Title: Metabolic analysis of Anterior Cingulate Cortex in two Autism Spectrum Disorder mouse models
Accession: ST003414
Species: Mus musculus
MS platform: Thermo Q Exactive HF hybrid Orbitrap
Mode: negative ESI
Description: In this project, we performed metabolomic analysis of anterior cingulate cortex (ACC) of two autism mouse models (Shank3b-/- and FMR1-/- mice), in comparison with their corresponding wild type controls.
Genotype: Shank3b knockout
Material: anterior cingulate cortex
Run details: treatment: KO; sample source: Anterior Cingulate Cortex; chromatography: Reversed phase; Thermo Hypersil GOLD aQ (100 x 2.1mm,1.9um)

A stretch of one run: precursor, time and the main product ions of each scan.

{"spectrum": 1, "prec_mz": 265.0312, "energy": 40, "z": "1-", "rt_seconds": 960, "ms2": [
  {"MZ": 95.9099, "ab": 0.13},
  {"MZ": 96.9607, "ab": 0.28},
  {"MZ": 123.0073, "ab": 0.12},
  {"MZ": 131.0136, "ab": 0.18},
  {"MZ": 133.0095, "ab": 1.00},
  {"MZ": 221.0254, "ab": 0.23},
  {"MZ": 265.0302, "ab": 0.27}
]}

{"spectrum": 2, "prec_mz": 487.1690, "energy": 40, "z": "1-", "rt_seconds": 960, "ms2": [
  {"MZ": 242.9457, "ab": 0.12},
  {"MZ": 302.2987, "ab": 0.33},
  {"MZ": 323.7341, "ab": 0.07},
  {"MZ": 332.3175, "ab": 0.07},
  {"MZ": 423.1178, "ab": 0.11},
  {"MZ": 455.1451, "ab": 0.14},
  {"MZ": 473.1526, "ab": 0.12},
  {"MZ": 487.1695, "ab": 1.00}
]}

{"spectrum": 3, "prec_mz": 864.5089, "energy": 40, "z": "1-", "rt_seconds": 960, "ms2": [
  {"MZ": 78.9595, "ab": 0.05},
  {"MZ": 84.8718, "ab": 0.02},
  {"MZ": 115.9211, "ab": 1.00},
  {"MZ": 130.9445, "ab": 0.52},
  {"MZ": 261.2090, "ab": 0.02},
  {"MZ": 283.2661, "ab": 0.05},
  {"MZ": 302.2682, "ab": 0.04},
  {"MZ": 302.3079, "ab": 0.06},
  {"MZ": 511.5069, "ab": 0.03}
]}

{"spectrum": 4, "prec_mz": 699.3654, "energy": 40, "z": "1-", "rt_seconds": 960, "ms2": [
  {"MZ": 78.9592, "ab": 0.15},
  {"MZ": 255.2332, "ab": 0.39},
  {"MZ": 281.2483, "ab": 0.53},
  {"MZ": 302.2710, "ab": 0.23},
  {"MZ": 302.3098, "ab": 0.21},
  {"MZ": 395.1758, "ab": 0.37},
  {"MZ": 423.1117, "ab": 0.16},
  {"MZ": 455.1411, "ab": 0.22},
  {"MZ": 639.3981, "ab": 0.23},
  {"MZ": 699.3624, "ab": 1.00}
]}

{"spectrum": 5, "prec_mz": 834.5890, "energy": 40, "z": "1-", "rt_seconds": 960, "ms2": [
  {"MZ": 78.9594, "ab": 0.84},
  {"MZ": 125.0007, "ab": 0.16},
  {"MZ": 152.9963, "ab": 0.64},
  {"MZ": 255.2337, "ab": 0.46},
  {"MZ": 281.2491, "ab": 0.35},
  {"MZ": 283.2645, "ab": 1.00},
  {"MZ": 302.2968, "ab": 0.25},
  {"MZ": 419.2563, "ab": 0.53},
  {"MZ": 699.4984, "ab": 0.27},
  {"MZ": 747.4936, "ab": 0.25}
]}

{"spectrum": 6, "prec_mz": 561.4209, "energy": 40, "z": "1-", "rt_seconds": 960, "ms2": [
  {"MZ": 67.9092, "ab": 0.13},
  {"MZ": 71.9443, "ab": 0.12},
  {"MZ": 143.0343, "ab": 0.12},
  {"MZ": 232.1018, "ab": 0.13},
  {"MZ": 250.9754, "ab": 0.16},
  {"MZ": 302.2941, "ab": 0.55},
  {"MZ": 561.4211, "ab": 1.00}
]}

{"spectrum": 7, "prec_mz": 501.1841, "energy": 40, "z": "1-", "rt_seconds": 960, "ms2": [
  {"MZ": 62.0456, "ab": 0.36},
  {"MZ": 80.9738, "ab": 0.33},
  {"MZ": 105.8772, "ab": 0.33},
  {"MZ": 129.1514, "ab": 0.34},
  {"MZ": 501.1830, "ab": 1.00}
]}

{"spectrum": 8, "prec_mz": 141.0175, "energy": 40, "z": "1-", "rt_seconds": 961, "ms2": [
  {"MZ": 59.0140, "ab": 1.00},
  {"MZ": 73.8828, "ab": 0.15}
]}

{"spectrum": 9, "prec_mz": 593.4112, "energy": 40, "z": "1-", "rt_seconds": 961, "ms2": [
  {"MZ": 56.0012, "ab": 0.20},
  {"MZ": 242.0602, "ab": 0.23},
  {"MZ": 302.2930, "ab": 1.00},
  {"MZ": 422.4019, "ab": 0.26},
  {"MZ": 422.9687, "ab": 0.24}
]}

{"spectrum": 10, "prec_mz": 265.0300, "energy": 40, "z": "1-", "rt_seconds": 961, "ms2": [
  {"MZ": 59.0141, "ab": 0.20},
  {"MZ": 96.9605, "ab": 0.37},
  {"MZ": 131.0144, "ab": 0.18},
  {"MZ": 133.0099, "ab": 1.00},
  {"MZ": 165.0860, "ab": 0.17},
  {"MZ": 221.0242, "ab": 0.25},
  {"MZ": 237.1519, "ab": 0.15},
  {"MZ": 247.0207, "ab": 0.20},
  {"MZ": 265.0309, "ab": 0.31}
]}

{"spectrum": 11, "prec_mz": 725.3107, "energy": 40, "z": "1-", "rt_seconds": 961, "ms2": [
  {"MZ": 73.9501, "ab": 0.27},
  {"MZ": 102.9799, "ab": 0.34},
  {"MZ": 186.2205, "ab": 0.30},
  {"MZ": 302.3098, "ab": 1.00},
  {"MZ": 350.2051, "ab": 0.28},
  {"MZ": 725.3066, "ab": 0.68}
]}

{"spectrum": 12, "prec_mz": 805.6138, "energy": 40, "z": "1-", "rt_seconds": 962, "ms2": [
  {"MZ": 63.9721, "ab": 0.36},
  {"MZ": 78.9594, "ab": 1.00},
  {"MZ": 149.1265, "ab": 0.36},
  {"MZ": 191.0125, "ab": 0.41},
  {"MZ": 255.2335, "ab": 0.57},
  {"MZ": 281.2508, "ab": 0.41},
  {"MZ": 535.6663, "ab": 0.35},
  {"MZ": 644.5003, "ab": 0.55}
]}

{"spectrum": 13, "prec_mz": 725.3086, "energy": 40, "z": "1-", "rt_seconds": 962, "ms2": [
  {"MZ": 200.9323, "ab": 0.25},
  {"MZ": 302.2935, "ab": 1.00},
  {"MZ": 307.8511, "ab": 0.26},
  {"MZ": 452.4403, "ab": 0.33},
  {"MZ": 479.2065, "ab": 0.27},
  {"MZ": 725.3049, "ab": 0.70}
]}

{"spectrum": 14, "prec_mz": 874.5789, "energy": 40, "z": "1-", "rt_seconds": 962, "ms2": [
  {"MZ": 141.0174, "ab": 1.00},
  {"MZ": 172.9509, "ab": 0.38},
  {"MZ": 265.7486, "ab": 0.34},
  {"MZ": 302.2706, "ab": 0.85},
  {"MZ": 302.3134, "ab": 0.77},
  {"MZ": 326.9415, "ab": 0.32},
  {"MZ": 360.3878, "ab": 0.34}
]}

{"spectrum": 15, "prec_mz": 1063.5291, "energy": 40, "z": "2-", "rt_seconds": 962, "ms2": [
  {"MZ": 290.0896, "ab": 1.00},
  {"MZ": 324.2334, "ab": 0.47},
  {"MZ": 573.1431, "ab": 0.57},
  {"MZ": 575.1409, "ab": 0.49},
  {"MZ": 917.4565, "ab": 0.54},
  {"MZ": 1047.9298, "ab": 0.50}
]}

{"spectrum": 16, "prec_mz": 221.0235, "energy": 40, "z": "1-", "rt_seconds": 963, "ms2": [
  {"MZ": 54.9200, "ab": 0.03},
  {"MZ": 86.9648, "ab": 0.03},
  {"MZ": 87.0065, "ab": 0.04},
  {"MZ": 89.0024, "ab": 0.12},
  {"MZ": 94.9686, "ab": 0.03},
  {"MZ": 110.0370, "ab": 0.03},
  {"MZ": 177.0179, "ab": 0.03},
  {"MZ": 203.0135, "ab": 0.03},
  {"MZ": 221.0237, "ab": 1.00}
]}

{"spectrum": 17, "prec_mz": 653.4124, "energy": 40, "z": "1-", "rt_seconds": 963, "ms2": [
  {"MZ": 72.9646, "ab": 0.22},
  {"MZ": 302.3058, "ab": 0.33},
  {"MZ": 409.1917, "ab": 1.00},
  {"MZ": 653.4118, "ab": 0.39}
]}

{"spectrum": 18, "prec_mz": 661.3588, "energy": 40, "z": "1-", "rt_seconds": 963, "ms2": [
  {"MZ": 53.5096, "ab": 0.30},
  {"MZ": 67.1801, "ab": 0.25},
  {"MZ": 204.3943, "ab": 0.32},
  {"MZ": 251.8031, "ab": 0.27},
  {"MZ": 302.2847, "ab": 1.00},
  {"MZ": 659.3560, "ab": 0.32}
]}

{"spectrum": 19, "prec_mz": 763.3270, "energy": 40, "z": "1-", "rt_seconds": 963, "ms2": [
  {"MZ": 130.0412, "ab": 0.21},
  {"MZ": 132.0740, "ab": 0.21},
  {"MZ": 221.1133, "ab": 0.23},
  {"MZ": 274.8822, "ab": 1.00},
  {"MZ": 327.2318, "ab": 0.24},
  {"MZ": 501.0934, "ab": 0.46},
  {"MZ": 519.1096, "ab": 0.39}
]}

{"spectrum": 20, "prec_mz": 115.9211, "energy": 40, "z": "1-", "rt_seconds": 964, "ms2": [
  {"MZ": 99.9261, "ab": 0.39},
  {"MZ": 100.9262, "ab": 0.01},
  {"MZ": 115.9210, "ab": 1.00}
]}

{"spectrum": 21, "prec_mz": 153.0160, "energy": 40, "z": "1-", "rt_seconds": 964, "ms2": [
  {"MZ": 78.9593, "ab": 0.06},
  {"MZ": 133.0097, "ab": 1.00},
  {"MZ": 134.0089, "ab": 0.05},
  {"MZ": 153.0159, "ab": 0.19}
]}

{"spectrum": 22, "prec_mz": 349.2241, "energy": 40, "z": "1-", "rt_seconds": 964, "ms2": [
  {"MZ": 250.8224, "ab": 0.08},
  {"MZ": 302.2904, "ab": 0.40},
  {"MZ": 317.1984, "ab": 0.11},
  {"MZ": 349.2249, "ab": 1.00}
]}

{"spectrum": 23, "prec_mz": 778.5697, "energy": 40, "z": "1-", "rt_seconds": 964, "ms2": [
  {"MZ": 78.9591, "ab": 0.21},
  {"MZ": 183.1808, "ab": 0.13},
  {"MZ": 255.2338, "ab": 1.00},
  {"MZ": 266.3087, "ab": 0.11},
  {"MZ": 281.2491, "ab": 0.44},
  {"MZ": 288.8963, "ab": 0.14},
  {"MZ": 331.2662, "ab": 0.13},
  {"MZ": 381.1585, "ab": 0.11},
  {"MZ": 481.8990, "ab": 0.13},
  {"MZ": 718.5375, "ab": 0.25}
]}

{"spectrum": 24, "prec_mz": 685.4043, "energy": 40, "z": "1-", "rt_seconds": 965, "ms2": [
  {"MZ": 94.0729, "ab": 0.02},
  {"MZ": 210.9564, "ab": 0.06},
  {"MZ": 347.1174, "ab": 0.03},
  {"MZ": 363.1489, "ab": 0.34},
  {"MZ": 365.1283, "ab": 0.09},
  {"MZ": 381.1601, "ab": 1.00},
  {"MZ": 423.1158, "ab": 0.05},
  {"MZ": 441.1264, "ab": 0.05},
  {"MZ": 459.1338, "ab": 0.04},
  {"MZ": 625.3823, "ab": 0.51}
]}

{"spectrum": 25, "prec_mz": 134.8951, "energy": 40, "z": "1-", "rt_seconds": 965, "ms2": [
  {"MZ": 93.0346, "ab": 0.01},
  {"MZ": 99.9259, "ab": 0.07},
  {"MZ": 120.9773, "ab": 0.01},
  {"MZ": 134.8951, "ab": 1.00}
]}

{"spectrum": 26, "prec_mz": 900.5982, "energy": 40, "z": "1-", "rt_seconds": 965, "ms2": [
  {"MZ": 141.0173, "ab": 1.00},
  {"MZ": 290.9680, "ab": 0.11},
  {"MZ": 302.2925, "ab": 0.17},
  {"MZ": 539.3396, "ab": 0.13},
  {"MZ": 638.1953, "ab": 0.10}
]}

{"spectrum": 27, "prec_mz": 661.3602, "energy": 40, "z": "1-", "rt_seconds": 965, "ms2": [
  {"MZ": 57.2679, "ab": 0.28},
  {"MZ": 69.8464, "ab": 0.35},
  {"MZ": 94.4738, "ab": 0.32},
  {"MZ": 100.5968, "ab": 0.32},
  {"MZ": 102.7445, "ab": 0.33},
  {"MZ": 302.3104, "ab": 1.00},
  {"MZ": 625.3736, "ab": 0.42}
]}

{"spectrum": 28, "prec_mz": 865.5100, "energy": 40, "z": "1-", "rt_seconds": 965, "ms2": [
  {"MZ": 115.9213, "ab": 1.00},
  {"MZ": 116.9206, "ab": 0.23},
  {"MZ": 189.1838, "ab": 0.24},
  {"MZ": 621.3863, "ab": 0.39}
]}

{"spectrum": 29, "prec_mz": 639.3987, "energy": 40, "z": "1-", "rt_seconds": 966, "ms2": [
  {"MZ": 208.9772, "ab": 0.02},
  {"MZ": 224.9713, "ab": 0.04},
  {"MZ": 363.1495, "ab": 0.30},
  {"MZ": 377.1645, "ab": 0.02},
  {"MZ": 379.1436, "ab": 0.05},
  {"MZ": 381.1601, "ab": 0.02},
  {"MZ": 395.1755, "ab": 1.00},
  {"MZ": 607.3726, "ab": 0.01},
  {"MZ": 623.3652, "ab": 0.02},
  {"MZ": 639.3989, "ab": 0.29}
]}

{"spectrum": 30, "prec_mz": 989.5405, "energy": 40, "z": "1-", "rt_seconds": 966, "ms2": [
  {"MZ": 115.9206, "ab": 0.10},
  {"MZ": 298.1811, "ab": 0.08},
  {"MZ": 302.2737, "ab": 0.17},
  {"MZ": 302.3140, "ab": 0.18},
  {"MZ": 501.0935, "ab": 1.00},
  {"MZ": 727.2984, "ab": 0.28},
  {"MZ": 745.3130, "ab": 0.24},
  {"MZ": 767.4942, "ab": 0.09},
  {"MZ": 878.9999, "ab": 0.09},
  {"MZ": 933.0892, "ab": 0.09}
]}
